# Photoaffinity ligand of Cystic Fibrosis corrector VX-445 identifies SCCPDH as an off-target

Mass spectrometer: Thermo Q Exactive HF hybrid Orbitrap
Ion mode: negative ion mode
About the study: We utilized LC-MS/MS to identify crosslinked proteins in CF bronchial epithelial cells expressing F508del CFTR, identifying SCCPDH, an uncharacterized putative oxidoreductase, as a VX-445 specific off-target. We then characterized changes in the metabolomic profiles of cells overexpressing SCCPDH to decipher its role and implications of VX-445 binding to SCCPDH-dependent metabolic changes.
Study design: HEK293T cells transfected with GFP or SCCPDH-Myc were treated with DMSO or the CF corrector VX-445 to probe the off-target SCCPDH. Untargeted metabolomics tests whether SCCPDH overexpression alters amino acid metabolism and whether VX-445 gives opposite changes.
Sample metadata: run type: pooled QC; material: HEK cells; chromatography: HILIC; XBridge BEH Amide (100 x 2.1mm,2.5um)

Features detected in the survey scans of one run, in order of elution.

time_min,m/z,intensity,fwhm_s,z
1.76,501.037,3.1e4,28,-
1.76,437.006,3.0e4,37,-
1.76,531.009,3.0e4,12,-
1.76,136.964,2.9e4,8,-
1.76,433.030,2.9e4,7,-
1.76,509.025,2.8e4,29,-
1.76,461.006,2.8e4,27,-
1.76,425.025,2.7e4,29,-
1.76,577.032,2.7e4,11,-
1.76,229.937,2.6e4,6,-
1.76,311.014,2.6e4,16,-
1.78,553.213,9.3e4,3,1
1.78,202.087,8.9e4,4,-
1.78,82.954,8.5e4,6,-
1.78,323.014,7.2e4,54,-
1.78,211.105,4.7e4,4,-
1.78,299.016,4.7e4,8,-
1.78,337.029,4.5e4,19,-
1.78,235.004,4.0e4,8,-
1.78,365.005,3.8e4,21,-
1.78,289.012,3.8e4,39,-
1.78,197.093,3.7e4,5,-
1.78,343.070,3.6e4,4,-
1.78,467.015,3.5e4,22,-
1.78,369.035,3.0e4,18,-
1.78,190.993,3.0e4,36,-
1.78,759.278,2.8e4,4,-
1.79,281.070,1.2e5,6,-
1.79,513.176,1.2e5,4,1
1.79,503.194,1.1e5,5,1
1.79,345.018,9.3e4,6,-
1.79,115.003,9.2e4,7,-
1.79,747.568,8.6e4,5,1
1.79,285.000,6.2e4,8,-
1.79,267.010,5.3e4,8,-
1.79,232.931,5.3e4,6,-
1.79,791.216,4.8e4,4,-
1.79,283.067,4.7e4,6,-
1.79,432.027,4.5e4,5,-
1.79,445.012,3.8e4,35,-
1.79,793.217,3.6e4,3,-
1.79,233.004,3.6e4,14,-
1.79,252.994,3.6e4,7,-
1.79,308.089,3.4e4,6,-
1.79,528.273,3.3e4,3,-
1.79,347.015,3.2e4,29,-
1.79,475.022,3.1e4,13,-
1.79,395.015,2.8e4,40,-
1.79,288.992,2.7e4,77,-
1.79,343.021,2.6e4,29,-
1.80,317.006,8.6e4,8,-
1.80,313.081,8.3e4,8,-
1.80,506.289,7.9e4,4,-
1.80,180.033,4.2e4,4,-
1.80,84.951,4.1e4,5,-
1.80,124.991,3.6e4,5,-
1.80,526.165,3.5e4,4,-
1.80,315.008,3.5e4,19,-
1.80,96.960,3.1e4,6,-
1.80,545.025,3.0e4,29,-
1.80,313.011,2.8e4,18,-
1.80,547.022,2.8e4,26,-
1.80,338.989,2.7e4,18,-
1.80,405.000,2.7e4,26,-
1.80,487.003,2.7e4,8,-
1.80,529.012,2.6e4,18,-
1.81,267.076,4.1e4,7,-
1.81,391.023,3.9e4,9,-
1.81,471.009,3.6e4,29,-
1.81,153.981,3.3e4,7,-
1.81,529.031,3.1e4,17,-
1.82,438.167,8.8e4,3,-
1.82,176.997,5.1e4,29,-
1.82,276.992,5.5e4,41,-
1.82,204.981,3.9e4,9,-
1.82,375.156,3.8e4,7,-
1.83,132.867,2.3e5,16,-
1.83,355.002,3.6e4,39,-
1.83,587.015,2.7e4,15,-
1.83,118.058,2.6e4,7,-
1.83,354.052,6.0e4,10,-
1.84,515.015,3.6e4,33,-
1.84,74.025,2.7e4,4,-
1.84,272.998,2.6e4,56,-
1.85,342.088,5.0e4,9,-
1.85,170.045,3.0e4,4,-
1.85,106.041,1.2e5,1,-
1.85,189.076,2.6e4,6,-
1.86,162.838,6.9e4,3,-
1.86,160.841,6.3e4,3,-
1.86,144.066,6.0e4,4,-
1.87,197.043,2.8e4,3,-
1.88,168.999,2.8e4,15,-
1.88,187.861,1.6e5,2,-
1.88,189.858,1.0e5,2,-
1.88,141.867,6.1e4,2,-
1.89,197.808,7.8e4,3,-
1.89,143.864,4.1e4,2,-
1.89,199.805,3.5e4,4,-
1.89,195.810,5.8e4,3,-
